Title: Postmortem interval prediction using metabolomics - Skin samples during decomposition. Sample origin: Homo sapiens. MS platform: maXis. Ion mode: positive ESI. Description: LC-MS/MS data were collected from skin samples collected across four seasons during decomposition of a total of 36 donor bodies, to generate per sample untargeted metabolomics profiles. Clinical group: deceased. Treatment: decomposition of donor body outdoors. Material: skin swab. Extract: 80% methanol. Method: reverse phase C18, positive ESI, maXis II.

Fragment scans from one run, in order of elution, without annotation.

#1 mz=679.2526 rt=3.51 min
365.1339  999
337.1024  555
366.1400  240
338.1100  118
367.1430  46

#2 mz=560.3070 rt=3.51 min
337.1073  999
133.0891  853
177.1122  555
249.1457  396
560.3007  249
283.1687  214
265.1596  195
221.1335  156
351.1425  156
309.2013  141
178.1181  139
349.1183  131
131.0477  129
133.0677  128
233.0616  128
548.1187  128
347.1590  124
243.1412  123
333.1647  123
357.0865  123
231.0840  119
409.0923  119
557.8809  119
365.1409  116
261.0767  114
295.0623  114
119.0933  113
182.0284  113

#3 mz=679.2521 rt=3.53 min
365.1372  999
337.1028  505
366.1356  155
338.1085  101
367.1312  42

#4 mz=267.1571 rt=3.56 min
267.1553  999
249.1504  262
170.0585  196
249.0657  113
127.1090  103
123.0385  96
247.1493  93
191.0815  88
191.1132  86
249.1888  86
124.0895  84
170.1042  80
151.0727  77
169.0290  76
173.1302  76
204.1168  70
230.1253  70
107.0839  69
177.0685  69
261.1008  69
209.0756  67
101.0643  66
133.0653  66
167.1101  65
207.0568  62
92.0423  58
144.0422  53
189.1390  51

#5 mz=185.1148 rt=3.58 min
185.1145  999
149.0965  96
123.1162  81
85.0303  73
181.1306  72
155.1141  65
94.0657  60
163.1105  54
157.1026  48
181.0560  46
167.0984  40

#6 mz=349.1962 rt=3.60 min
349.1949  999
333.2786  113
245.1175  111
347.1707  107
313.2390  91
273.0901  72
233.1569  70
249.1434  68
225.1701  66
295.1639  63
184.1465  61
239.1349  61
207.0373  58
228.1106  57
235.1279  56
264.0470  56
173.0544  54
261.1283  54
209.0901  52
245.0851  52
186.1208  51
227.1158  50
97.0587  45
209.1067  43
256.9880  43
175.1140  42
234.1451  42
288.0789  40

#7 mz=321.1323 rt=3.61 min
321.1313  999
319.1304  547
269.1532  425
305.1728  352
319.2287  318
319.1050  291
177.1302  276
159.0273  260
265.1392  241
165.0920  226
233.0715  218
319.0765  218
181.0793  214
127.1088  207
216.0278  207
319.1596  199
243.0466  191
303.0951  191
126.0894  184
207.1026  176
247.0859  172
305.1494  172
246.1489  168
212.1499  161
209.0957  157
273.2145  153
211.0439  149
270.1455  142

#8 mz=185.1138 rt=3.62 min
185.1142  999
163.1146  167
181.1265  98
163.0971  79
179.0188  78
107.0508  76
139.1098  76
140.1039  72
138.0976  66
121.0988  63
111.0775  62
167.0912  62
178.9700  53

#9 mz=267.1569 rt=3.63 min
267.1531  999
249.1364  328
231.1262  174
205.0868  136
117.0696  135
165.1074  133
249.1123  129
249.1608  120
203.1352  117
175.1086  109
123.0550  108
215.0218  102
136.0543  100
248.0089  97
167.1110  95
189.1231  93
143.0725  88
169.0762  88
175.0947  86
172.0526  84
191.0705  84
135.0700  79
263.0767  74
259.1523  68
209.1295  66
245.0483  66
250.1683  65
182.1077  63

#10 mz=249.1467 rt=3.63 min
189.0900  999
159.0444  987
205.0667  849
205.0893  749
124.0939  662
157.0676  649
191.1036  637
206.1539  562
197.0073  512
209.1131  375
164.9912  175

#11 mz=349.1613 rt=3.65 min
349.1645  999
183.1069  172
257.1774  172
306.1492  147
347.1592  136
211.0775  127
160.9930  126
205.0863  124
287.0972  120
276.1965  118
313.0915  117
333.3203  117
221.1077  106
320.6962  104
107.0850  99
259.1349  97
133.1050  95
215.1141  95
308.1276  95
140.0679  93
186.1142  90
261.9864  90
313.2115  90
255.1769  86
113.1301  84
283.1900  82
329.1986  81
343.0986  81

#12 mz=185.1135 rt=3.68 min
185.1159  999
163.1067  244
163.0738  152
106.0408  135
107.0536  115
167.1090  115
166.0928  79
181.0375  71
107.0333  64
124.9763  59
170.0694  55
161.0993  46
141.1277  42

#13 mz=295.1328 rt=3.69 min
277.1251  999
295.1303  613
211.0753  479
237.0902  395
253.0792  206
133.0593  182
107.0521  181
219.0836  164
278.1224  136
212.0741  126
238.0966  125
241.0860  124
249.0877  123
262.0938  105
249.1315  100
199.0820  98
165.0695  90
293.1635  85
194.0711  85
259.1127  72
191.1098  63
254.1240  63
231.1084  56
250.0990  56
254.0847  52
291.0936  50
187.8388  48
175.1095  45

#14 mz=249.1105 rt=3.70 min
217.9527  999
189.0854  981
242.9549  981
198.0142  944
191.1147  888
231.1533  777
215.0201  444

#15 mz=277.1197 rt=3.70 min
249.0821  999
262.0943  580
231.0435  542
247.0798  430
219.0809  381
263.0917  381
229.0977  360
262.0712  322
235.0669  317
178.0799  312
250.0889  312
233.0999  306
167.0677  290
177.0843  290
231.0770  285
231.1112  279
261.1029  279
274.0813  279
196.9960  274
248.0858  274
208.0923  242
230.1205  242
221.0396  236
216.0787  226
259.0697  226
265.0921  226
236.0828  220
259.1146  220

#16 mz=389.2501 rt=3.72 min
389.2483  999
217.0844  329
387.2404  144
387.1583  123
205.1461  108
235.0988  105
217.0641  96
203.0765  87
387.2747  86
387.1335  83
233.0766  79
229.0901  76
167.0708  73
258.0645  69
134.0363  66
192.0740  64
189.1187  62
149.0869  61
349.2292  57
203.0488  56
239.1066  55
149.0608  54
244.0905  54
278.9961  54
316.1318  54
143.0982  52
259.1962  51
333.2499  51

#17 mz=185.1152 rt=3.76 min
185.1147  999
125.0922  134
161.9084  117
181.1159  106
163.1175  101
170.0531  93
149.0955  84
143.0131  73
167.1192  55

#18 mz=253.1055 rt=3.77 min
170.0432  999
172.0427  396
153.0091  180
201.1746  156
184.1614  151
171.0376  133
225.0882  130
143.1418  119
177.0850  114
237.1486  111
219.1714  108
240.0845  106
235.1266  105
243.0235  105
220.0621  102
181.0183  100
125.1043  97
171.0583  97
242.9989  97
199.1542  94
127.0400  92
100.1087  89
167.1245  89
236.1298  89
129.9922  86
249.0648  85
237.0584  77
241.0385  77

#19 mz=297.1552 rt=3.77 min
297.1555  999
181.1129  711
177.0927  539
209.1179  523
215.0172  497
295.1445  460
215.0493  439
95.0871  377
109.1047  377
209.0194  356
238.1746  356
295.1773  356
244.0227  340
172.1313  335
223.1009  330
257.2078  324
268.0335  303
211.0677  282
285.0631  282
163.0733  277
295.2372  277
280.1713  272
162.1303  267
249.1584  267
291.1027  225
220.1111  220
257.2594  220
127.1157  214

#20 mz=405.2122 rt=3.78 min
127.0378  999
103.0388  394
145.0481  271
187.0606  248
271.0845  205
85.0318  182
253.0718  176
128.0429  108
289.0707  72
145.0100  67
303.1752  62
303.1873  61
109.0260  60
163.0780  52
289.0953  50
146.0508  49
233.0800  45
126.9846  45
163.0627  43

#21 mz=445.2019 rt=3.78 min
233.0771  999
445.2022  539
234.0795  190
227.1287  43

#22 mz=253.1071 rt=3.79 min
170.0474  999
153.0225  268
172.0480  253
195.0491  166
171.0528  159
253.1041  147
177.1031  144
178.0978  130
152.9870  128
184.1506  126
101.0963  118
125.0994  101
128.0276  98
155.0081  86
215.0395  86
167.1272  80
164.1172  74
235.1752  74
100.1147  68
137.0930  65
243.0237  65
130.0159  64
168.1403  63
151.1499  59
153.1256  59
196.0422  58
201.1708  56
135.0763  55

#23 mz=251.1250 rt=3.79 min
170.0461  999
251.1255  873
153.0206  199
184.1385  123
206.0825  112
216.1429  105
231.0809  102
165.1304  96
178.0117  88
234.9684  86
128.0796  84
207.0758  80
221.1553  80
229.0986  80
135.0788  75
249.1492  72
247.0908  69
233.0963  64
215.0097  62
234.1468  62
159.0053  59
179.0622  57
195.0432  56
217.1595  56
161.0772  54
215.1790  48
172.9967  43
214.0352  43

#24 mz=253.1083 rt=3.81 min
170.0478  999
172.0419  230
153.0195  142
253.1123  138
184.1523  133
171.0482  129
125.1086  118
251.1275  100
152.9954  87
167.1254  77
155.0167  68
178.0184  62
195.0425  57
115.0786  53
125.0896  51
108.0821  49
177.1057  49
197.0301  47
101.0226  45
128.0042  42
159.1517  41
211.9902  41

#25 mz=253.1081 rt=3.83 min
170.0490  999
172.0470  505
184.1586  319
177.0983  197
167.1364  164
195.0456  114
153.0247  106
171.0491  96
107.0797  92
143.1167  89
125.1007  84
203.0519  84
100.1126  76
128.0297  76
154.0229  74
111.0749  73
247.0831  73
96.0788  72
155.0158  72
121.0986  67
171.0300  67
237.2205  64
185.1418  61
199.1677  61
121.0702  60
195.1321  60
235.1504  58
235.0969  55

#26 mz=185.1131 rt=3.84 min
185.1155  999
163.1155  127
93.0383  103
105.0251  93
125.0997  93
167.1395  92
173.1217  90
127.1005  87
166.0842  84
109.0624  79
126.1008  73
141.0984  68
143.1060  68
161.9624  57
139.0699  44
164.1104  43

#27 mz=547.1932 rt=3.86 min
337.1036  999
338.1097  233
233.0817  210
335.1711  48

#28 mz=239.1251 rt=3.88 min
239.1241  999
163.0791  646
105.0344  373
117.0881  288
221.0851  199
97.0639  143
106.0389  143
121.0920  141
107.0821  115
179.0422  108
163.0267  100
194.1582  97
164.0848  95
193.1042  91
225.0181  91
175.1165  82
164.0550  69

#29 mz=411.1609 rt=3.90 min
411.1624  999
351.1313  158
409.2509  95
409.2197  90
95.0499  71
231.1027  69
209.1150  61
150.0611  60
291.1202  59
339.0478  58
177.0924  55
292.1301  55
125.1015  51
263.1618  49
106.0340  47
335.1697  46
395.2418  46
255.1086  45
184.1680  42
307.1171  42
199.0980  41
394.9792  41
233.0793  40
393.2556  40
149.0843  38
281.1086  38
394.0828  38
235.1477  37

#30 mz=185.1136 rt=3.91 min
185.1149  999
163.1023  155
167.0755  152
139.1070  147
107.0489  137
145.1026  134
136.9505  126
163.0222  126
149.1362  118
167.1388  103

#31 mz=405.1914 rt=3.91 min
405.1870  999
163.0746  283
127.0359  198
149.0575  190
269.1389  184
403.2051  164
227.1385  137
387.1906  120
105.0291  118
233.0769  116
244.1104  116
211.1270  110
193.0756  108
103.0420  106
385.2542  106
149.0219  101
123.0780  98
177.1190  97
270.1440  90
249.1141  87
209.1158  86
388.1896  86
164.0210  84
251.1264  84
367.1862  84
267.0483  83
351.2353  83
367.2241  83

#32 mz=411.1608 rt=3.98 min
411.1650  999
409.2274  138
277.1837  116
149.0971  113
291.0934  110
351.1455  95
164.0679  82
409.2640  70
227.1023  64
351.1035  61
180.0687  59
376.8736  59
151.0736  57
201.0356  56
409.1551  55
388.2696  54
389.0855  54
182.0782  53
149.0498  52
160.0728  52
231.0724  52
363.1774  52
385.1901  52
391.2103  52
125.0826  51
221.1078  48
251.1252  48
365.1466  48

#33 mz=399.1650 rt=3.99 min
149.0611  999
293.1079  516
233.1019  407
149.0334  361
185.1233  348
193.1111  344
101.0297  332
379.2468  323
193.0788  319
117.0964  306
191.0780  294
391.1832  277
237.1104  260
288.1028  260
189.0432  256
139.1150  252
228.1518  252
361.2605  248
205.1696  243
313.0944  243
189.0788  235
214.0785  231
200.1020  222
89.0507  214
294.1059  214
361.2794  214
187.1217  210
226.1053  210

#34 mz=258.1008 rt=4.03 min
258.0995  999
164.0788  756
163.0733  732
105.0345  521
240.1310  456
215.0194  336
197.0130  248
165.0750  211
160.9852  181
191.0598  108
178.9998  99
239.1302  96
209.0662  90
241.1370  83
214.9765  69
255.0529  62
163.0206  54
229.0764  54
193.1210  53
241.1740  46
175.0033  45
179.1094  45
233.0286  44
173.0518  41
237.0417  41
97.0985  41
107.0356  41
211.0790  39

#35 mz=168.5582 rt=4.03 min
105.0316  999
121.1002  178
109.0314  162
130.9792  133

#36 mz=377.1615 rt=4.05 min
258.0973  999
255.0548  562
160.9901  511
179.0028  372
215.0213  369
105.0304  332
191.0566  326
343.1876  281
267.1173  278
375.1611  258
163.0775  247
295.0801  244
249.1044  233
314.1107  216
375.2135  207
229.1059  204
197.0068  196
220.0264  196
105.0152  193
272.1132  185
359.1691  185
313.0806  182
335.1541  173
209.0720  167
173.0406  162
121.0649  159
171.0956  159
183.0936  159

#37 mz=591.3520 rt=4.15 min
261.1095  999
353.2298  767
354.2325  250
259.0947  109
262.1140  66
354.1647  41

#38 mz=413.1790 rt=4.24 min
203.0902  999
149.0571  995
307.1223  584
193.0892  554
115.0412  382
247.1107  376
235.1389  364
175.1096  343
411.1701  280
105.0340  239
411.2000  202
143.1073  196
194.0855  188
235.1084  176
367.1998  168
220.1392  163
89.0609  159
211.1019  159
258.9790  159
243.1409  151
351.1450  151
386.2196  143
251.0788  137
307.0529  137
113.0595  135
212.0927  133
295.1588  133
157.0691  129

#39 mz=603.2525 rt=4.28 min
365.1355  999
366.1370  234
261.1065  141
259.0891  131
367.1385  75
337.0989  42

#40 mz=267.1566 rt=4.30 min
267.1552  999
191.0624  126
209.1289  99
197.0166  89
249.1831  86
121.0325  79
265.1231  70
210.1148  69
233.1865  64
179.1010  63
127.0783  60
189.0589  57
249.1020  56
249.1380  50
219.1304  44
239.0639  34
194.0937  23
136.1199  20
197.0983  16

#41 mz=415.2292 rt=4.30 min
261.1088  999
415.2330  528
262.1064  207
125.0994  154
175.1041  133
139.0671  127
139.1096  115
261.0550  113
233.0667  108
171.1020  107
189.1029  105
295.1307  100
259.0969  98
345.1629  97
149.0677  91
131.0846  87
240.1649  82
215.1302  80
305.1213  77
397.2202  77
399.1792  75
259.1888  73
215.0950  68
241.0779  66
329.1138  66
369.1933  66
209.0772  62
227.0514  62

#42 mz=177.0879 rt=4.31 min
177.0916  999
141.5397  245

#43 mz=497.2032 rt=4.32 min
261.1098  999
497.2001  422
259.0957  118
262.1137  118
437.1724  105
235.1367  67
377.1548  63
438.1821  44
495.1879  43
233.0719  42
337.1087  40

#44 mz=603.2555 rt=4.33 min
365.1353  999
366.1411  311
261.1098  238
365.0871  174
283.1703  119
337.0921  73
262.1143  64
367.1300  43

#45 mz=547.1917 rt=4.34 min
337.1013  999
233.0769  301
338.1025  127
261.0994  41

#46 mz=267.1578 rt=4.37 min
140.1157  999
133.0996  963
161.1334  773
231.0568  773
191.1163  714
161.1033  642
189.1195  559
197.0100  547
170.1460  487
223.1698  309
250.1397  309
147.1915  262

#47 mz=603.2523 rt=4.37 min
365.1341  999
261.1101  275
366.1422  153
337.1087  43

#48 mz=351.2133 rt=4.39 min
351.2119  999
349.1888  93
317.2086  32
195.1012  30
171.1224  28
255.1349  25
85.0312  24
211.1095  23
211.1462  23
125.0853  22
189.1624  22
121.0197  22
313.1632  22
335.1661  22
335.2152  22
331.2047  21
83.0823  21
99.0418  21
149.1225  20
296.2330  19
199.1487  19
212.1168  19
316.1980  18
314.1351  18
295.0614  18
349.0669  18
167.0965  16
197.1087  15

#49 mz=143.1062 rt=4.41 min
143.1046  999
97.0648  87
125.0876  70
136.9939  63
87.0356  61
83.0506  49

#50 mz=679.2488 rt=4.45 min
365.1365  999
337.1052  490
366.1374  257
351.2130  186
338.1038  114
353.2340  102
367.1207  78
352.2219  55

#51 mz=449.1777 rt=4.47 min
449.1787  999
447.2409  93
333.0920  64
233.0842  61
245.1373  54
209.1605  51
249.1067  46
361.1859  45
269.1368  44
261.0798  44
433.2662  44
431.2664  40
234.0893  40
447.3470  40
349.2228  37
447.1958  37
205.1376  37
295.0805  37
217.0869  34
357.0791  33
217.0504  32
281.1029  32
134.0921  31
412.2409  31
193.1181  30
194.1607  30
389.0994  30
133.0918  29
